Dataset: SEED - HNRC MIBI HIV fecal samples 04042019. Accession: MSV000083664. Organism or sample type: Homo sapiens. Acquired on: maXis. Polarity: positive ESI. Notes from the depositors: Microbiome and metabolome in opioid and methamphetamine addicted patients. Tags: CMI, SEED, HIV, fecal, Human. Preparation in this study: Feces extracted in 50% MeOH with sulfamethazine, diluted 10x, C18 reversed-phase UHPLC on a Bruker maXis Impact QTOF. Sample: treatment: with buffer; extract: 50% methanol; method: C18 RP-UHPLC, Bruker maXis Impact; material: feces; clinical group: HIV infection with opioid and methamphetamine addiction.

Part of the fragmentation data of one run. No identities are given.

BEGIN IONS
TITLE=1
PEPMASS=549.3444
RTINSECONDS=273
121.066 14
299.177 79
300.185 84
301.192 62
302.197 17
424.260 73
425.266 47
426.275 75
427.278 21
549.343 100
END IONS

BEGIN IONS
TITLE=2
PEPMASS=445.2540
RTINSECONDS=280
161.134 3
165.049 2
187.150 2
381.233 4
399.243 2
409.239 7
410.230 2
427.242 37
428.246 14
445.253 100
END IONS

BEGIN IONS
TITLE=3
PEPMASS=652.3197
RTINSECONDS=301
342.121 5
384.142 15
385.136 8
402.152 29
403.155 11
509.221 9
510.224 5
527.233 100
528.236 31
529.233 10
END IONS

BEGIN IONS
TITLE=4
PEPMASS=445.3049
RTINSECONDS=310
157.100 7
159.120 6
169.100 6
225.166 6
251.181 8
365.284 6
383.301 6
393.276 11
427.287 6
445.304 100
END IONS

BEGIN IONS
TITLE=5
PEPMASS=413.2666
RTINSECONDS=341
411.250 85
413.266 100
END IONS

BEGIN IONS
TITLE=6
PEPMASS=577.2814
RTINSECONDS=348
133.087 2
142.940 26
144.936 1
177.114 1
259.205 1
311.128 100
312.130 15
313.126 7
329.138 5
569.316 1
END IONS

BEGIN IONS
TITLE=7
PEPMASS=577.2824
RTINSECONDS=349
89.060 1
133.087 2
142.940 26
144.937 2
259.208 1
291.147 1
311.128 100
312.130 16
313.127 6
329.138 5
END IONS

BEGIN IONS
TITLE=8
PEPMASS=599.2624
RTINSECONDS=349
133.086 3
142.940 16
147.084 2
259.208 2
311.127 100
312.130 16
313.124 11
329.138 4
525.287 2
599.266 8
END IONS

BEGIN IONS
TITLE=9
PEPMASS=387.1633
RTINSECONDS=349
136.923 100
138.919 5
154.933 63
172.945 50
190.954 16
305.110 14
323.121 20
341.131 34
342.130 4
359.142 9
END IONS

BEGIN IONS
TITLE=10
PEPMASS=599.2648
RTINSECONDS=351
133.087 3
142.940 17
181.971 1
199.985 2
311.128 100
312.130 15
313.125 10
314.126 2
329.133 4
599.263 7
END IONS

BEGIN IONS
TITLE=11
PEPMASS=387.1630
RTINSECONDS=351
136.923 100
138.919 6
154.934 86
172.944 54
190.955 21
305.111 20
323.123 27
341.133 44
342.137 5
359.142 15
END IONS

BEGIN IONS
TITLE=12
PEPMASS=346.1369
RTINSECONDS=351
136.924 100
154.933 52
172.945 34
174.938 4
190.954 21
208.967 3
261.174 4
305.108 8
323.119 3
341.131 8
END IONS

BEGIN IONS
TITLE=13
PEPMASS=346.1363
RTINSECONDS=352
136.923 100
138.920 4
154.933 54
172.944 30
190.955 11
225.154 3
243.165 4
261.172 4
323.120 4
341.132 10
END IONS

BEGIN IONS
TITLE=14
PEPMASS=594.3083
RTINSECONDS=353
142.940 12
274.884 2
292.893 2
311.127 100
312.131 15
313.124 3
329.137 3
425.059 3
544.322 9
544.824 5
END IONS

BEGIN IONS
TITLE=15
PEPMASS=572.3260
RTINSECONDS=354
120.958 23
142.940 16
289.145 48
311.128 100
493.317 18
494.312 8
522.307 54
522.811 35
523.312 7
570.265 9
END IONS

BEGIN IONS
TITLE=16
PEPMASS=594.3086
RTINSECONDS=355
142.940 15
274.881 3
292.891 2
311.127 100
312.131 11
313.124 6
329.138 3
544.321 21
544.823 12
545.325 5
END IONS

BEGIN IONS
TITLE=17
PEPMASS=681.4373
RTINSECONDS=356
293.221 19
294.224 1
357.278 1
413.267 3
415.283 100
416.286 31
417.288 3
433.293 12
434.296 3
632.375 2
END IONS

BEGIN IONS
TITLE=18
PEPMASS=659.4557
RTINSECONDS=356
175.149 4
195.139 5
215.180 4
221.155 5
247.171 4
254.212 10
339.269 8
357.279 100
358.283 29
359.285 4
END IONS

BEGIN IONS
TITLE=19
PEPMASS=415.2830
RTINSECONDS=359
107.087 4
135.119 10
201.165 5
203.035 4
221.160 5
275.206 4
355.263 4
357.279 15
413.266 100
415.281 98
END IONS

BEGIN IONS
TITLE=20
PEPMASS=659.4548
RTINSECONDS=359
195.139 5
221.155 6
261.188 5
337.253 6
339.270 10
355.265 13
357.280 100
358.283 30
359.288 5
610.861 6
END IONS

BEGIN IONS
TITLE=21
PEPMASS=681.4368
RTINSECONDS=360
293.222 4
413.265 15
414.272 5
415.283 100
416.286 26
417.287 4
433.291 10
434.294 3
632.373 5
632.876 4
END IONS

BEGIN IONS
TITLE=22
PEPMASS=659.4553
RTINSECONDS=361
215.181 6
221.153 6
311.129 9
337.254 6
339.269 9
355.264 13
357.279 100
358.283 28
581.368 11
610.364 7
END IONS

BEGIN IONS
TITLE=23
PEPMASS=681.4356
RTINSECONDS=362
125.002 7
169.025 6
413.268 15
414.272 8
415.282 100
416.284 25
417.290 6
433.292 11
581.363 8
632.375 7
END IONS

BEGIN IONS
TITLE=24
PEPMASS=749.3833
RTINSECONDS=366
311.127 9
484.243 4
485.249 2
607.381 3
669.417 14
670.426 8
698.917 2
729.406 2
731.375 5
749.382 100
END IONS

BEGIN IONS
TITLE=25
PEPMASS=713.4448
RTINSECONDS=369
133.088 1
177.114 1
713.444 100
END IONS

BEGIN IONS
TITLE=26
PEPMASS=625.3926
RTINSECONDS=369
393.971 2
455.987 1
475.992 1
477.990 3
540.006 8
541.010 1
558.016 2
622.028 58
623.032 16
625.391 100
END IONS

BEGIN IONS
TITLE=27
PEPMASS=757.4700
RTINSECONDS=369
133.087 1
757.470 100
END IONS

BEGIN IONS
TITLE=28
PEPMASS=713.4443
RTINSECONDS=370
133.088 1
713.444 100
END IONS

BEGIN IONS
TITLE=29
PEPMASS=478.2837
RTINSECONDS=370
89.061 9
133.087 13
147.082 8
177.114 6
305.158 7
349.184 5
393.210 6
437.236 8
475.274 6
478.283 100
END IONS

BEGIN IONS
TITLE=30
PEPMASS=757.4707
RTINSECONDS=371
89.062 1
133.087 1
177.114 1
610.362 1
610.865 1
757.470 100
END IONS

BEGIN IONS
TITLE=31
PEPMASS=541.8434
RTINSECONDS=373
89.061 68
133.087 100
147.082 27
177.113 44
349.185 19
393.210 22
437.236 26
481.262 37
525.289 34
539.283 23
END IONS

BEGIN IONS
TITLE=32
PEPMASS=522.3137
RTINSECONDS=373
89.062 10
133.087 13
147.082 5
177.113 5
349.184 3
393.211 4
437.235 5
481.262 7
519.301 3
522.308 100
END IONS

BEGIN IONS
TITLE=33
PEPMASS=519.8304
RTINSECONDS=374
89.061 62
133.087 100
144.079 22
147.082 32
177.113 46
349.184 27
393.211 23
437.237 36
481.262 50
495.255 22
END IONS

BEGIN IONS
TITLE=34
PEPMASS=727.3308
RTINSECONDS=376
89.061 1
133.087 2
177.114 1
233.191 2
277.217 3
625.392 2
626.396 2
627.400 3
647.434 1
727.330 100
END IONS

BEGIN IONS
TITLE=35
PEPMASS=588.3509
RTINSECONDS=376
89.062 8
133.087 13
144.078 6
177.113 7
316.187 98
317.192 14
481.261 4
525.291 6
569.313 6
588.348 100
END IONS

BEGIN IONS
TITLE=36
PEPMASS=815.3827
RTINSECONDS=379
133.087 2
177.113 1
233.193 1
277.216 3
713.444 2
714.448 5
715.450 4
716.453 1
735.486 1
815.382 100
END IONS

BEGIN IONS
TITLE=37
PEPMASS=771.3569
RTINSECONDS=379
89.061 1
133.087 3
177.113 2
233.191 2
277.218 2
669.418 2
670.421 3
671.425 4
672.426 1
771.356 100
END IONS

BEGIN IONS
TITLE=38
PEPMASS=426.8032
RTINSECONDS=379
90.056 43
259.160 18
266.181 58
284.190 96
285.194 16
302.201 77
310.170 69
328.180 100
329.184 19
346.190 26
END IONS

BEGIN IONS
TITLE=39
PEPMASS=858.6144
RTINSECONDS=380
316.187 100
317.190 17
318.194 2
587.399 2
757.470 4
758.473 9
759.477 3
END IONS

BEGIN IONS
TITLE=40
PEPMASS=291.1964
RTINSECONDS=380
112.039 15
223.138 18
235.063 11
241.148 30
259.158 26
266.180 51
267.185 11
282.178 12
284.190 100
285.191 11
END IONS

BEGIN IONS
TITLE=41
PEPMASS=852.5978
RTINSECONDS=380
310.170 7
311.128 14
316.187 67
328.181 13
581.383 56
582.388 20
752.515 10
757.470 100
758.474 41
759.477 7
END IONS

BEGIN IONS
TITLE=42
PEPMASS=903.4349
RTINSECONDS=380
89.062 1
133.087 2
177.113 1
277.217 2
801.495 5
802.501 16
803.502 10
804.505 2
823.540 1
903.434 100
END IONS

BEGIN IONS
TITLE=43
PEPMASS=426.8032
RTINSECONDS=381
90.057 47
241.148 18
259.159 19
266.180 68
284.191 100
302.201 91
310.171 70
328.181 87
329.186 16
346.190 24
END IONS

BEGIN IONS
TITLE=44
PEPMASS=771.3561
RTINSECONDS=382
89.061 1
133.087 2
177.113 1
277.217 1
313.276 2
501.303 2
669.420 2
670.419 3
671.421 3
771.356 100
END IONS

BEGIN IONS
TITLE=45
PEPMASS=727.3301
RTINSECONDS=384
133.088 2
233.190 2
277.218 3
313.274 7
314.282 2
316.186 3
454.291 2
455.313 2
627.402 2
727.330 100
END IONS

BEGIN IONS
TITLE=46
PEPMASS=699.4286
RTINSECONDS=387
133.088 1
263.199 1
696.391 1
697.415 1
699.429 100
END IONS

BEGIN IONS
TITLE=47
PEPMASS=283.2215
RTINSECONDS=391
114.026 15
127.032 6
169.079 2
281.304 3
283.222 100
END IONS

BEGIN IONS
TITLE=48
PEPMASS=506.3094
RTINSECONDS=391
195.004 20
313.276 12
395.169 4
409.233 3
456.270 14
456.769 10
491.296 9
506.310 100
END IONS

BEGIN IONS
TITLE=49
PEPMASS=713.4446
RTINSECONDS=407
713.444 100
END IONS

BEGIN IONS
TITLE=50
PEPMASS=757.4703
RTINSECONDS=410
149.134 1
195.139 1
205.158 1
233.189 1
277.217 1
324.278 1
342.286 1
359.296 5
360.299 3
757.470 100
END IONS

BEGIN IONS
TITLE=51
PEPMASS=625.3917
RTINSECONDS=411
393.971 3
415.972 2
475.997 3
477.989 5
540.006 11
541.005 3
558.016 4
622.028 100
623.032 25
625.392 98
END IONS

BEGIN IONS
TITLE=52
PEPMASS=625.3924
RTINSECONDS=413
393.970 3
455.986 2
475.996 3
477.990 5
540.005 12
541.005 2
558.019 4
622.028 100
623.030 26
625.391 63
END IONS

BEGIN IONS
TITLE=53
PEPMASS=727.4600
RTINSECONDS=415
724.424 1
725.443 1
727.460 100
END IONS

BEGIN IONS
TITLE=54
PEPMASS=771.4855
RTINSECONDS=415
399.286 3
768.429 1
769.466 1
771.485 100
END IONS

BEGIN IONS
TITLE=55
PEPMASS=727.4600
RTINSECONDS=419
727.459 100
END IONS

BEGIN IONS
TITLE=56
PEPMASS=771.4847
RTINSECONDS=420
397.272 14
398.275 4
399.277 1
771.485 100
END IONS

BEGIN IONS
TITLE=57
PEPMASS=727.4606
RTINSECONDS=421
133.086 1
727.460 100
END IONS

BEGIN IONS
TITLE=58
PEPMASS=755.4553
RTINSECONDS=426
87.045 1
133.088 1
277.217 1
752.508 1
753.437 1
755.455 100
END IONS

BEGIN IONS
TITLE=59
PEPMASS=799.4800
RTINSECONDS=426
133.086 1
233.192 1
277.215 1
278.219 1
345.241 1
538.521 1
796.523 1
797.467 1
799.481 100
END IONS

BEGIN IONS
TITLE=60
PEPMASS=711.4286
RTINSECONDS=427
87.046 1
277.217 1
708.481 1
709.414 1
711.429 100
END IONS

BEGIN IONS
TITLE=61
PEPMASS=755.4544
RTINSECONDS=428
87.045 1
133.089 1
233.190 1
277.221 1
417.240 1
752.504 1
753.454 1
755.455 100
END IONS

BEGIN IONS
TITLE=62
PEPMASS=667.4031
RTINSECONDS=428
87.047 1
345.241 1
664.460 1
665.389 1
667.402 100
END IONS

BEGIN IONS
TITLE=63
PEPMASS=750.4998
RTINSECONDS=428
87.045 76
121.065 17
147.081 13
175.098 15
219.124 22
233.188 34
277.217 68
667.413 22
668.401 15
750.500 100
END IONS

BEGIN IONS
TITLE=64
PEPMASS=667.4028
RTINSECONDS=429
87.046 1
277.217 1
664.451 1
667.402 100
END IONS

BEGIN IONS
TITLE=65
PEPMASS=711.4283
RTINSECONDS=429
87.044 1
133.089 1
233.191 1
277.217 1
395.258 1
417.238 1
708.485 1
709.459 1
711.429 100
END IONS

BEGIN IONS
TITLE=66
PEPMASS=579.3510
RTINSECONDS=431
87.046 1
133.086 1
577.338 1
579.350 100
END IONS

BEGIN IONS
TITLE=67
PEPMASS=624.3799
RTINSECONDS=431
393.970 2
413.977 2
415.973 2
455.989 2
475.993 2
477.989 5
540.006 12
558.015 4
622.028 100
624.380 25
END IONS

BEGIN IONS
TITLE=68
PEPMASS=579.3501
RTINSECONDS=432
579.237 1
579.350 100
END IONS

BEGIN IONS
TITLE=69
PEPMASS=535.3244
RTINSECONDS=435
285.132 1
535.324 100
END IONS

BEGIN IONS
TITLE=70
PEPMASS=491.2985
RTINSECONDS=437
153.053 1
155.068 1
213.074 1
343.225 1
355.222 1
379.170 1
431.247 1
474.304 3
475.305 1
491.298 100
END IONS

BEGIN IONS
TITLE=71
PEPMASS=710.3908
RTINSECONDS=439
133.090 1
174.062 1
277.221 1
651.415 1
706.441 1
707.453 5
708.448 1
710.391 100
END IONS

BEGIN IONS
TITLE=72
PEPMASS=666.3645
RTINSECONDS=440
133.084 1
233.190 1
277.218 1
607.380 2
608.386 1
663.425 5
664.426 1
666.364 100
END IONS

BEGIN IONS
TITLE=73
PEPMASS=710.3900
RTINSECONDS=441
89.062 1
133.082 1
178.128 1
233.195 1
582.376 1
651.410 1
706.442 3
707.448 16
708.450 5
710.390 100
END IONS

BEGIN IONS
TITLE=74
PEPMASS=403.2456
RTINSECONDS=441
129.020 4
139.007 2
157.014 2
185.080 5
293.133 4
343.220 6
403.245 100
END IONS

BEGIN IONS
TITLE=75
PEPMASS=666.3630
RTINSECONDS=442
130.035 1
133.088 1
165.090 1
233.192 1
339.287 1
607.384 2
608.383 1
663.425 5
664.419 1
666.364 100
END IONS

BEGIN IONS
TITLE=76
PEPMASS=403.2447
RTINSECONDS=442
129.020 10
139.004 4
185.084 5
291.118 5
343.225 5
403.245 100
END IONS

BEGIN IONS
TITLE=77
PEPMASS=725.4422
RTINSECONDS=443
133.089 2
135.118 7
153.129 14
154.131 1
203.035 34
204.038 3
215.035 4
233.191 2
277.217 2
725.443 100
END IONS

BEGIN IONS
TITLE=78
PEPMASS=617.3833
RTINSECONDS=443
86.008 17
130.034 16
174.058 20
233.191 19
277.217 24
455.986 23
475.994 21
477.992 34
540.005 100
558.015 28
END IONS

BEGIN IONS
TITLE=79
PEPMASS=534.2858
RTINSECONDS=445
133.086 1
233.192 1
422.168 1
475.304 3
476.308 1
477.316 1
531.372 1
532.358 1
534.286 100
END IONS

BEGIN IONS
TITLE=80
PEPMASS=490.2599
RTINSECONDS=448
120.044 1
187.075 1
359.221 1
378.142 1
413.319 1
431.278 5
432.281 2
487.360 3
488.367 2
490.260 100
END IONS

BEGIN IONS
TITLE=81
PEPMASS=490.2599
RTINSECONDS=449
165.093 2
197.052 1
317.208 1
378.130 1
381.186 1
431.277 5
432.284 2
487.362 3
488.370 2
490.260 100
END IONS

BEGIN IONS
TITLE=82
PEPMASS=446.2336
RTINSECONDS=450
165.093 3
199.097 2
387.250 5
388.257 2
430.245 2
443.334 7
444.338 3
446.235 100
END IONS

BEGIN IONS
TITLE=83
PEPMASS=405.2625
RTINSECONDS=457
403.262 4
405.260 100
END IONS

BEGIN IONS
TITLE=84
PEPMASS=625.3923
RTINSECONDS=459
393.971 3
455.987 3
475.993 3
477.991 4
540.007 12
541.010 3
558.017 4
622.029 100
623.031 26
625.393 7
END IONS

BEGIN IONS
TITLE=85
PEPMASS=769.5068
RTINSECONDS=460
89.063 1
90.056 1
194.119 2
195.123 1
508.516 1
749.535 1
766.490 1
769.506 100
END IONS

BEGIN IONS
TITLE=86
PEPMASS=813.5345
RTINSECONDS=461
133.091 1
177.128 1
184.073 1
372.245 1
809.576 1
810.579 1
813.531 100
END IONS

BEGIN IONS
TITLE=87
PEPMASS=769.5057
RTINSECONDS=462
766.548 1
769.506 100
END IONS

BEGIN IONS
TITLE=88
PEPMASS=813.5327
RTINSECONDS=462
133.087 1
433.299 1
809.555 1
810.568 1
811.564 1
813.532 100
END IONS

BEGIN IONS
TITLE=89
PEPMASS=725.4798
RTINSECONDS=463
722.525 1
725.479 100
END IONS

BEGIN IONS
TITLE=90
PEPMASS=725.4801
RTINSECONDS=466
401.271 1
712.588 1
722.512 1
725.480 100
END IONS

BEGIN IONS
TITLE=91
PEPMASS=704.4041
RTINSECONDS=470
277.220 1
401.261 1
449.289 3
700.444 1
701.409 1
701.467 2
704.403 100
END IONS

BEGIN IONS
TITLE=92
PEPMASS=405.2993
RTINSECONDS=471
293.138 5
405.295 100
END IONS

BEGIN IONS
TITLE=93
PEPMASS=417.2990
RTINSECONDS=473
417.300 100
417.409 4
END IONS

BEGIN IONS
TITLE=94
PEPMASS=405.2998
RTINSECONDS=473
142.063 5
319.196 12
337.205 14
345.240 8
403.251 4
405.299 100
END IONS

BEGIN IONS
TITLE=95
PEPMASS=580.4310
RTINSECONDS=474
138.094 2
319.193 1
337.207 2
338.205 1
442.340 2
443.348 35
444.352 11
445.352 3
563.406 1
580.432 100
END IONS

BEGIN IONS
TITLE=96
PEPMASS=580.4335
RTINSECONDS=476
138.093 3
313.274 2
337.212 3
403.288 3
404.290 2
442.337 3
443.348 35
444.352 12
445.351 4
580.433 100
END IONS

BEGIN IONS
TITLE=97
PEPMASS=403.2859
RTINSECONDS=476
95.089 2
319.196 5
337.210 5
343.268 2
403.285 100
END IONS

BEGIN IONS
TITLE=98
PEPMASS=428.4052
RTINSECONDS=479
109.104 3
121.105 2
161.136 7
165.091 3
369.355 5
386.383 48
387.387 15
388.400 2
426.383 2
428.406 100
END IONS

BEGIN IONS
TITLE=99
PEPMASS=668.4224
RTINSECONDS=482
89.063 2
98.989 1
133.089 3
185.998 1
403.297 3
404.297 1
665.418 1
668.421 100
END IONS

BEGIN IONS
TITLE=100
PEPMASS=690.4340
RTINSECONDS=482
89.063 3
133.088 3
403.288 4
551.522 2
552.542 3
646.407 4
646.909 6
647.409 2
690.434 100
END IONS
